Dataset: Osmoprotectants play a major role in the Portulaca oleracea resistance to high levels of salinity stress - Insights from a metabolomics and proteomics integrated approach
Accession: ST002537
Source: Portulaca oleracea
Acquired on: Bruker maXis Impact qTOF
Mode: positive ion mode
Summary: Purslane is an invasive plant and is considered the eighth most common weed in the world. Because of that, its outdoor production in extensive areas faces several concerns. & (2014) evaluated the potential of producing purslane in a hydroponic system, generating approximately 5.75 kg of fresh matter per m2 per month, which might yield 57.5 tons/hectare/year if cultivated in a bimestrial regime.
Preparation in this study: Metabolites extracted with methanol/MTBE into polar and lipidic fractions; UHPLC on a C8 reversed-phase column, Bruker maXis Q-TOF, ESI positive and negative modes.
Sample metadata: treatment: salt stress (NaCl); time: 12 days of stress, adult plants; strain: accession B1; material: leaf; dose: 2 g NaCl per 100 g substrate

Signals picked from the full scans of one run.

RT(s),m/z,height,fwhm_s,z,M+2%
173,863.564,1.0e3,7,1,-
173,946.648,1.0e3,8,-,-
173,471.796,9.8e2,16,-,-
174,668.419,1.7e3,7,-,-
174,809.580,1.1e3,22,-,-
174,937.655,1.0e3,5,-,-
175,1171.916,1.9e3,6,1,-
175,1145.822,1.7e3,6,-,-
175,786.573,1.5e3,7,-,-
175,846.587,1.4e3,7,-,-
175,681.494,9.9e2,5,-,-
175,315.154,9.5e2,6,-,-
175,729.387,9.0e2,5,-,-
175,766.333,8.4e2,4,-,-
175,699.351,8.3e2,3,-,-
176,955.577,2.3e3,4,1,-
176,661.399,1.2e3,7,-,-
176,640.456,1.0e3,6,-,-
176,642.801,1.0e3,8,-,-
176,741.362,9.2e2,3,-,-
176,735.404,2.3e3,7,1,-
176,989.704,1.3e3,7,1,-
176,543.493,1.3e3,9,-,-
176,806.567,8.2e2,4,-,-
177,1170.913,2.3e3,6,-,-
177,618.408,1.7e3,6,-,-
177,719.381,1.3e3,7,-,-
177,310.913,1.1e3,8,-,-
177,803.391,1.0e3,5,-,-
177,372.320,8.5e2,8,-,-
177,1015.758,1.3e3,8,-,-
177,683.389,9.6e2,4,-,-
177,787.534,9.3e2,7,-,-
178,1061.785,1.2e3,3,1,-
178,601.496,1.1e3,3,-,-
178,896.641,1.0e3,7,-,-
179,893.758,8.8e2,6,-,-
179,803.536,1.1e3,6,-,-
179,393.296,1.0e3,12,-,-
179,797.578,9.8e2,9,-,-
179,739.538,9.4e2,5,-,-
180,481.345,1.4e3,9,-,-
180,587.357,1.0e3,12,-,-
180,433.333,1.2e3,3,-,-
181,1016.762,1.2e3,8,-,-
181,448.389,1.8e3,8,-,-
181,931.733,1.1e3,7,1,-
181,751.540,1.1e3,11,-,-
181,860.646,9.3e2,5,-,-
181,308.194,8.8e2,7,-,-
181,826.459,8.5e2,5,-,-
182,820.594,1.0e3,6,-,-
183,758.472,2.0e3,8,1,-
183,393.372,1.3e3,8,-,-
183,812.588,8.8e2,6,-,-
183,324.152,8.7e2,8,-,-
183,489.807,1.3e3,16,-,-
183,840.587,1.3e3,9,1,-
183,486.308,1.0e3,15,-,-
183,353.379,9.8e2,7,-,-
184,839.101,8.4e2,8,-,-
184,817.653,1.4e3,14,-,-
184,750.538,1.1e3,6,-,-
184,926.165,8.4e2,7,-,-
185,501.335,2.3e3,10,1,-
185,795.513,2.2e3,7,1,-
185,760.566,2.0e3,8,-,-
185,484.332,1.9e3,7,-,-
185,757.244,1.1e3,2,-,-
185,758.885,9.9e2,17,-,-
185,299.259,9.7e2,4,-,-
185,468.357,1.7e3,11,-,-
185,816.650,1.5e3,20,-,-
185,471.797,1.3e3,14,-,-
185,837.581,1.2e3,14,-,-
185,307.300,1.2e3,9,-,-
185,466.354,1.0e3,11,-,-
186,467.351,1.9e3,11,-,-
186,771.515,1.1e3,5,-,-
186,784.488,2.3e3,9,1,-
186,766.560,2.0e3,8,-,-
186,596.490,1.1e3,8,-,-
186,427.359,1.1e3,11,-,-
186,759.221,1.1e3,14,-,-
187,577.520,2.3e3,6,1,-
187,749.535,1.9e3,6,-,-
187,702.508,9.6e2,4,-,-
187,449.377,2.3e3,12,-,-
187,866.604,1.3e3,7,-,-
187,450.379,1.3e3,10,-,-
187,809.577,9.7e2,7,-,-
187,756.846,9.2e2,3,-,-
188,486.360,1.3e3,6,-,-
188,788.539,1.0e3,5,-,-
188,868.121,8.4e2,5,2,-
188,602.446,1.4e3,9,-,-
188,489.806,1.2e3,3,-,-
188,473.829,1.1e3,70,-,-
188,787.586,1.0e3,5,-,-
189,981.592,2.4e3,7,1,-
189,617.419,1.9e3,8,1,-
189,507.324,1.9e3,7,-,-
189,968.628,1.5e3,8,-,-
189,410.387,1.5e3,12,-,-
189,793.509,1.4e3,11,-,-
189,782.998,1.3e3,5,-,-
189,783.218,1.0e3,7,-,-
189,719.857,9.6e2,5,-,-
189,942.534,8.7e2,8,-,-
189,783.277,1.5e3,8,-,-
189,579.462,1.1e3,7,-,-
189,1222.996,8.6e2,3,-,-
190,491.350,2.3e3,8,1,-
190,399.398,1.0e3,7,-,-
190,692.524,1.7e3,9,-,-
190,806.614,1.5e3,15,-,-
190,334.269,1.3e3,10,-,-
191,508.328,8.6e2,5,-,-
191,956.500,8.1e2,7,-,-
191,867.619,1.1e3,52,-,-
191,902.519,1.1e3,6,-,-
191,783.115,9.2e2,5,-,-
192,789.628,2.1e3,9,-,-
192,1033.605,9.6e2,6,-,-
192,663.454,9.6e2,29,-,-
192,800.655,1.6e3,12,-,-
192,693.524,9.5e2,7,-,-
192,448.387,8.7e2,6,-,-
193,341.307,8.9e2,3,-,-
193,811.611,1.5e3,10,-,-
193,591.499,1.4e3,6,-,-
193,313.276,8.2e2,10,-,-
193,762.576,8.2e2,8,-,-
194,406.377,1.1e3,19,-,-
194,425.803,1.1e3,10,-,-
194,912.655,8.6e2,5,1,-
194,419.352,8.5e2,9,-,-
194,926.164,8.4e2,8,-,-
194,822.592,1.5e3,14,-,-
194,297.242,1.1e3,9,-,-
194,826.583,9.8e2,6,-,-
194,337.274,9.4e2,7,-,-
195,748.612,1.9e3,13,1,-
195,353.266,1.1e3,12,-,-
195,839.104,9.0e2,2,-,-
195,444.415,1.6e3,10,-,-
195,324.153,9.4e2,9,-,-
195,896.640,8.5e2,4,-,-
196,821.587,2.0e3,16,-,-
196,869.536,1.5e3,10,1,-
196,623.032,9.5e2,19,-,-
196,816.927,8.4e2,4,-,-
196,481.366,2.0e3,8,1,-
196,306.894,8.8e2,2,-,-
197,426.405,1.1e3,10,-,-
197,797.245,1.0e3,4,-,-
197,723.018,8.3e2,5,-,-
197,425.400,2.2e3,8,-,-
198,490.861,9.3e2,16,-,-
198,937.524,9.0e2,7,-,-
198,860.601,8.7e2,6,-,-
199,485.344,1.0e3,4,-,-
200,722.513,1.0e3,5,-,-
200,433.333,8.3e2,20,-,-
201,310.913,1.2e3,11,-,-
201,808.584,1.4e3,7,-,-
201,838.597,1.2e3,55,-,-
202,308.194,1.1e3,18,-,-
202,393.370,1.1e3,8,-,-
202,331.923,1.0e3,4,-,-
202,897.144,8.2e2,13,-,-
203,728.524,1.2e3,8,-,-
203,297.878,1.0e3,8,-,-
203,307.300,8.3e2,4,-,-
203,693.497,8.3e2,5,-,-
203,587.358,1.2e3,40,-,-
203,580.539,1.1e3,7,-,-
203,427.358,9.4e2,9,-,-
204,954.685,9.5e2,11,2,-
204,313.274,8.7e2,8,-,-
204,788.589,8.6e2,7,-,-
204,768.575,2.0e3,9,1,-
204,738.579,1.6e3,8,1,-
205,773.530,1.0e3,8,-,-
205,700.510,8.8e2,6,-,-
205,579.535,2.1e3,9,-,-
205,471.796,1.2e3,13,-,-
205,388.255,1.2e3,57,-,-
206,751.547,2.1e3,9,1,-
206,957.595,1.1e3,3,-,-
206,839.098,1.0e3,6,-,-
207,550.629,1.6e3,6,-,-
207,456.323,1.2e3,11,-,-
207,858.457,9.6e2,7,-,-
208,431.353,1.2e3,10,-,-
208,428.365,9.7e2,6,-,-
208,469.364,1.3e3,7,-,-
208,322.770,1.2e3,11,-,-
208,486.308,8.6e2,12,-,-
209,575.504,1.6e3,7,-,-
209,772.577,1.3e3,11,-,-
209,461.364,8.9e2,4,-,-
209,777.896,8.4e2,3,3,-
209,481.367,1.5e3,6,-,-
209,896.459,1.4e3,6,-,-
209,828.473,1.3e3,8,1,-
210,421.383,1.2e3,6,-,-
210,880.439,9.7e2,8,-,-
210,465.392,2.2e3,8,1,-
210,439.353,1.5e3,7,-,-
211,330.177,8.5e2,4,-,-
211,652.442,2.1e3,8,-,-
211,443.410,1.6e3,9,-,-
211,797.582,1.3e3,36,-,-
211,299.258,8.3e2,12,-,-
212,631.513,1.7e3,8,-,-
212,636.469,1.3e3,9,-,-
212,300.897,8.3e2,8,-,-
212,322.269,1.8e3,8,-,-
212,439.394,1.5e3,7,-,-
212,479.386,1.4e3,7,-,-
212,468.389,1.2e3,6,-,-
212,758.223,1.1e3,13,-,-
212,432.282,9.0e2,11,-,-
212,878.519,8.6e2,5,-,-
212,933.503,8.6e2,10,-,-
213,801.659,8.6e2,4,-,-
213,759.266,1.7e3,10,1,-
213,304.896,1.4e3,47,-,-
213,372.320,1.1e3,24,-,-
213,653.441,1.1e3,8,-,-
213,413.801,1.1e3,4,-,-
214,586.359,2.4e3,38,-,-
214,762.582,2.3e3,10,1,-
214,758.877,1.8e3,6,3,-
214,865.526,1.2e3,7,-,-
214,874.969,9.6e2,6,-,-
214,360.324,9.6e2,6,-,-
214,663.453,9.0e2,4,-,-
214,758.988,1.6e3,5,-,-
214,760.220,1.0e3,11,-,-
215,900.503,1.0e3,8,-,-
215,932.499,1.5e3,9,-,-
215,896.641,8.6e2,10,-,-
216,470.333,1.4e3,29,-,-
216,789.550,1.1e3,17,-,-
216,765.524,1.0e3,8,-,-
216,758.884,1.5e3,10,-,-
216,438.379,1.2e3,8,-,-
216,984.612,1.1e3,10,-,-
216,505.492,1.0e3,8,-,-
217,891.560,1.3e3,8,1,-
217,868.122,9.9e2,26,-,-
217,764.520,2.1e3,9,-,-
217,824.621,1.1e3,8,1,-
217,786.501,8.2e2,6,-,-
218,802.644,1.3e3,8,1,-
219,504.489,2.3e3,7,-,-
219,970.641,1.1e3,8,-,-
219,984.206,9.4e2,22,-,-
219,722.515,9.1e2,11,-,-
220,983.608,1.5e3,10,-,-
220,315.156,1.1e3,23,-,-
220,897.140,1.1e3,7,-,-
220,725.564,8.8e2,14,-,-
220,774.600,9.8e2,9,-,-
221,964.685,2.0e3,9,-,-
221,436.278,1.1e3,9,-,-
221,593.514,9.6e2,6,-,-
221,664.467,8.6e2,4,-,-
221,785.150,8.2e2,6,-,-
221,874.617,2.2e3,8,1,-
221,926.520,9.4e2,6,-,-
221,345.135,8.7e2,6,-,-
222,720.190,1.2e3,4,-,-
222,739.203,9.4e2,13,-,-
222,785.292,1.1e3,6,-,-
222,623.031,9.8e2,16,-,-
222,297.878,8.8e2,6,-,-
222,958.513,8.4e2,15,-,-
223,808.573,2.1e3,14,-,-
223,681.495,9.0e2,10,-,-
223,784.894,8.2e2,6,-,-
223,781.059,8.6e2,3,-,-
223,331.923,8.3e2,10,-,-
224,786.505,9.0e2,12,-,-
224,435.380,1.2e3,6,-,-
225,395.389,1.0e3,8,-,-
225,371.227,8.6e2,10,-,-
225,431.243,8.3e2,4,-,-
226,747.573,2.1e3,10,-,-
226,801.657,9.2e2,10,-,-
226,308.195,8.8e2,2,-,-
227,839.101,8.6e2,5,-,-
227,867.620,8.4e2,11,-,-
228,948.482,1.6e3,8,-,-
228,466.380,1.0e3,4,-,-
228,438.380,9.0e2,15,-,-
228,912.530,1.3e3,8,-,-
228,467.387,1.2e3,8,-,-
228,468.390,1.1e3,13,-,-
228,372.320,9.0e2,10,-,-
229,923.508,1.1e3,7,-,-
229,324.152,9.8e2,20,-,-
229,700.842,9.0e2,18,-,-
229,765.521,8.7e2,6,-,-
229,921.500,1.5e3,8,-,-
229,975.504,1.4e3,8,-,-
229,619.529,1.4e3,6,-,-
229,453.784,9.2e2,3,-,-
229,897.143,8.6e2,13,-,-
229,465.375,8.2e2,5,-,-
230,744.545,1.4e3,11,-,-
230,952.513,1.2e3,8,-,-
230,894.315,9.1e2,5,-,-
230,1013.466,8.7e2,5,-,-
230,905.507,2.4e3,7,-,-
230,997.491,1.5e3,9,1,70
230,295.299,1.2e3,37,-,-
230,322.952,1.0e3,2,-,-
231,974.501,1.9e3,9,-,-
231,489.807,1.4e3,12,-,-
231,922.503,1.2e3,8,-,-
231,437.375,8.8e2,6,-,-
231,926.163,8.3e2,6,-,-
231,896.641,8.2e2,12,-,-
231,951.509,1.5e3,9,-,-
231,549.406,1.2e3,6,-,-
231,950.499,1.2e3,7,-,-
231,953.514,8.6e2,7,-,-
231,976.504,8.4e2,7,-,-
232,351.361,9.6e2,4,-,-
232,722.515,1.0e3,3,-,-
232,933.007,8.5e2,3,2,-
232,1012.724,8.1e2,3,-,-
233,730.539,1.4e3,10,-,-
233,433.332,9.5e2,39,-,-
233,954.683,9.2e2,13,2,-
234,422.405,1.4e3,9,-,-
235,467.349,1.9e3,10,-,-
235,299.258,1.1e3,4,-,-
236,810.079,1.1e3,26,-,-
236,331.923,9.6e2,10,-,-
236,431.238,8.4e2,6,-,-
236,740.595,1.6e3,12,1,-
237,483.325,9.8e2,3,-,-
237,778.566,9.5e2,3,-,-
237,441.371,9.2e2,8,-,-
237,801.658,8.9e2,6,-,-
237,739.537,1.3e3,55,-,-
237,473.830,1.0e3,31,-,-
238,417.373,1.3e3,6,-,-
238,812.614,1.1e3,13,-,-
238,719.856,8.6e2,7,-,-
239,810.598,2.0e3,12,1,-
239,289.289,1.5e3,9,-,-
239,461.363,1.2e3,13,-,-
239,428.360,1.0e3,4,-,-
239,681.494,9.6e2,12,-,-
239,867.622,9.0e2,5,-,-
239,483.381,1.7e3,10,1,-
239,427.358,1.6e3,10,-,-
239,484.331,1.5e3,5,-,-
239,913.704,1.2e3,8,-,-
239,914.728,1.2e3,9,-,-
239,836.274,8.2e2,7,-,-
240,307.300,1.8e3,9,-,-
240,925.662,1.2e3,40,-,-
240,499.355,9.4e2,10,-,-
240,371.228,8.8e2,4,-,-
240,339.345,1.2e3,33,-,-
240,308.194,1.0e3,12,-,-
240,313.274,9.4e2,26,-,-
240,655.607,8.5e2,9,-,-
241,720.543,1.4e3,13,-,-
241,502.338,1.3e3,8,-,-
241,839.101,1.0e3,10,-,-
241,816.926,9.8e2,11,-,-
241,723.016,8.2e2,6,-,-
242,998.752,1.3e3,14,1,-
242,549.406,1.0e3,8,-,-
242,856.618,9.9e2,8,-,-
242,937.568,9.3e2,9,1,-
242,906.625,1.2e3,9,-,-
243,1066.855,8.2e2,4,-,-
243,297.244,8.7e2,9,-,-
244,654.604,1.6e3,9,-,-
244,520.511,1.2e3,10,-,-
244,371.229,8.9e2,9,-,-
244,634.531,1.3e3,9,-,-
244,616.502,1.1e3,7,-,-
244,431.242,1.1e3,9,-,-
244,926.165,9.4e2,8,-,-
244,907.628,8.9e2,8,-,-
244,939.681,8.2e2,8,-,-
244,335.260,8.1e2,4,-,-
245,740.521,1.8e3,10,1,-
245,495.833,1.2e3,57,-,-
245,762.501,1.1e3,11,1,-
245,700.510,9.8e2,4,-,-
